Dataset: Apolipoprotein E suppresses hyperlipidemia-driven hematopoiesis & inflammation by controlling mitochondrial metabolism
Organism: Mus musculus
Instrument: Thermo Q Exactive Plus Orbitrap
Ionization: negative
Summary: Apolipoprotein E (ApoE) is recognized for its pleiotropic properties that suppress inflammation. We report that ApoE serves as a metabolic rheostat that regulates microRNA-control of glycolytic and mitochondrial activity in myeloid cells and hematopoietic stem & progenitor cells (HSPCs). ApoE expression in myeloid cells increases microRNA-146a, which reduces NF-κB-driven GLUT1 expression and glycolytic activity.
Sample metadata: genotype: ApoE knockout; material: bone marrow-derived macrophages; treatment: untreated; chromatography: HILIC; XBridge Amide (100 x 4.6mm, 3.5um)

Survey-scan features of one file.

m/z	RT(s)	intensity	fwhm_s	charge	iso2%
137.8919	4	3.6e5	5	1	-
88.0043	4	9.4e4	183	-	-
97.0406	4	5.6e4	177	-	-
109.0407	4	5.1e4	177	-	-
79.0304	4	4.1e4	14	-	-
112.0517	5	5.7e5	9	-	-
200.0234	5	7.4e4	55	-	-
141.0109	5	7.2e4	16	-	-
136.8982	5	7.0e4	10	-	-
95.0251	5	5.1e4	177	-	-
125.9001	5	4.5e4	38	-	-
141.0091	5	3.4e4	17	-	-
86.0000	7	7.7e5	9	-	-
243.8994	7	6.1e5	7	-	-
153.8688	7	3.4e5	12	-	-
161.9138	7	2.8e5	12	-	-
162.9400	7	2.4e5	21	-	-
155.8658	7	2.2e5	10	-	-
143.9916	7	2.2e5	35	-	-
245.8949	7	1.9e5	7	-	-
135.9210	7	1.6e5	38	-	-
159.9655	7	1.1e5	19	-	-
216.8806	7	1.0e5	9	-	-
119.0394	7	7.8e4	170	-	-
190.8593	7	6.1e4	16	-	-
137.9180	7	5.7e4	45	-	-
189.8616	7	5.2e4	16	-	-
218.8767	7	5.2e4	9	-	-
191.8585	7	5.1e4	14	-	-
125.9289	7	4.7e4	10	-	-
154.8690	7	4.6e4	10	-	-
124.9840	7	4.4e4	10	-	-
150.8897	7	4.3e4	29	-	-
118.9996	7	3.4e4	10	-	-
157.8629	7	3.3e4	10	-	-
132.9004	9	8.6e5	24	-	-
138.8902	9	1.2e5	24	-	-
182.9302	9	9.2e4	10	-	-
306.0233	9	8.8e4	94	-	-
119.0386	9	6.4e4	95	-	-
130.9923	9	5.5e4	17	-	-
225.9272	9	5.2e4	10	-	-
140.9716	9	3.3e4	12	-	-
121.9441	11	1.5e5	120	-	-
112.0517	12	6.0e5	7	-	-
235.9536	12	2.7e5	54	-	-
66.0097	12	1.8e5	31	-	-
268.0495	12	9.8e4	99	-	-
163.8405	12	5.5e4	52	-	-
63.9926	12	4.6e4	40	-	-
304.0264	14	2.5e5	92	-	-
119.0305	14	7.8e4	21	-	-
165.8375	14	5.9e4	71	-	-
134.9369	14	4.0e4	21	-	-
119.0292	14	3.8e4	17	-	-
99.9255	14	3.7e4	45	-	-
141.0621	14	3.6e4	54	-	-
298.0602	14	3.3e4	83	-	-
134.8894	16	8.9e4	24	-	-
98.0247	16	7.7e4	182	-	-
163.9084	16	4.5e4	28	-	-
156.9842	18	5.6e4	29	-	-
61.9866	18	5.0e4	24	-	-
169.8775	19	3.5e4	57	-	-
119.0254	25	4.2e4	48	-	-
119.9762	25	3.5e4	35	-	-
116.9726	26	8.4e5	29	-	-
118.9696	26	2.6e5	173	-	-
112.0517	28	5.7e5	21	-	-
91.0303	30	2.9e5	10	-	-
105.0458	30	1.4e5	186	-	-
82.0301	30	1.2e5	191	-	-
143.0361	30	4.8e4	42	-	-
155.0087	30	3.8e4	24	-	-
140.9720	30	3.8e4	24	-	-
119.0001	30	3.5e4	21	-	-
209.9493	31	4.5e5	7	1	-
119.9470	31	3.8e5	94	-	-
132.9003	31	3.7e5	35	-	-
121.9997	31	6.9e4	161	-	-
96.0092	31	6.7e4	177	-	-
134.8898	31	5.0e4	23	-	-
156.9841	33	6.2e4	28	-	-
60.0197	35	5.4e4	17	-	-
61.9866	35	4.2e4	12	-	-
134.8897	35	3.8e4	43	-	-
128.0355	37	1.0e6	40	-	-
114.9209	37	3.7e4	21	-	-
134.9436	38	1.9e5	210	-	-
119.0697	40	3.5e4	35	-	-
134.9005	40	3.4e4	26	-	-
125.9001	47	5.2e4	45	-	-
89.0234	52	4.3e4	29	-	-
209.9492	54	9.7e4	7	-	-
141.0124	54	9.6e4	16	-	-
128.0354	57	1.1e6	37	-	-
141.0118	61	1.0e5	76	-	-
92.0347	61	9.3e4	185	-	-
119.0309	61	7.8e4	26	-	-
155.0085	63	3.4e4	31	-	-
